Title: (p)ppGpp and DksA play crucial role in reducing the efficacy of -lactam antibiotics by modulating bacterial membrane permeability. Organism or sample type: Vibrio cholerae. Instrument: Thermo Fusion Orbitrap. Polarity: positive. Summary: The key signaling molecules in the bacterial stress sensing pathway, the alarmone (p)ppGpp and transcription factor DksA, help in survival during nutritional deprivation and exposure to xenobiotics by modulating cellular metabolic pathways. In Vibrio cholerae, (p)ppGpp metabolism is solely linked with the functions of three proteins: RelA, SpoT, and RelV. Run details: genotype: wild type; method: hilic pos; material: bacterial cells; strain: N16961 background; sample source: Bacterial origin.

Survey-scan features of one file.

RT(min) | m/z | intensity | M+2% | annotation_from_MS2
6.75 | 114.0915 | 2.9e6 | - | C6H12NO+
6.75 | 132.1214 | 7.6e5 | - |
6.75 | 72.0809 | 1.1e5 | - |
6.75 | 132.1150 | 9.9e4 | - |
6.78 | 117.1024 | 1.2e6 | - | C5H13N2O+
6.78 | 100.0759 | 9.2e5 | - | C5H10NO+
6.87 | 237.0904 | 1.3e5 | - | C8H17N2O4S+
6.93 | 684.2557 | 2.9e5 | - |
6.93 | 191.1026 | 2.1e5 | - | 2,6-diaminopimelic acid, C7H14N2O4 [M+H]+
6.93 | 705.1851 | 1.6e5 | - |
6.93 | 128.0707 | 1.1e5 | - | C6H10NO2+
7.08 | 306.7743 | 1.1e5 | - |
7.11 | 250.8078 | 1.3e5 | - |
7.11 | 234.8400 | 9.1e4 | - |
7.13 | 136.9403 | 1.8e7 | 13 |
7.13 | 234.9173 | 1.4e7 | 22 |
7.13 | 176.8754 | 9.0e6 | 20 |
7.13 | 332.8944 | 6.5e6 | 31 |
7.13 | 94.9298 | 2.4e6 | - |
7.13 | 290.8837 | 1.6e6 | 29 |
7.13 | 430.8712 | 1.1e6 | - |
7.13 | 318.8786 | 1.0e6 | 31 |
7.13 | 372.8293 | 8.9e5 | 35 |
7.13 | 220.9016 | 8.6e5 | 20 |
7.13 | 122.9246 | 7.8e5 | - |
7.13 | 112.8959 | 5.9e5 | - |
7.13 | 330.8188 | 4.1e5 | - |
7.13 | 528.8482 | 3.9e5 | - |
7.13 | 432.8693 | 3.9e5 | - |
7.13 | 470.8064 | 3.9e5 | - |
7.13 | 96.9279 | 3.9e5 | - |
7.13 | 313.2139 | 3.3e5 | 6 |
7.13 | 232.8418 | 2.8e5 | - |
7.13 | 274.8523 | 2.7e5 | - |
7.13 | 238.9134 | 2.2e5 | - |
7.13 | 336.8905 | 2.1e5 | - |
7.13 | 114.8929 | 2.0e5 | - |
7.13 | 192.9066 | 2.0e5 | - |
7.13 | 308.8498 | 1.8e5 | - |
7.13 | 374.8087 | 1.8e5 | - |
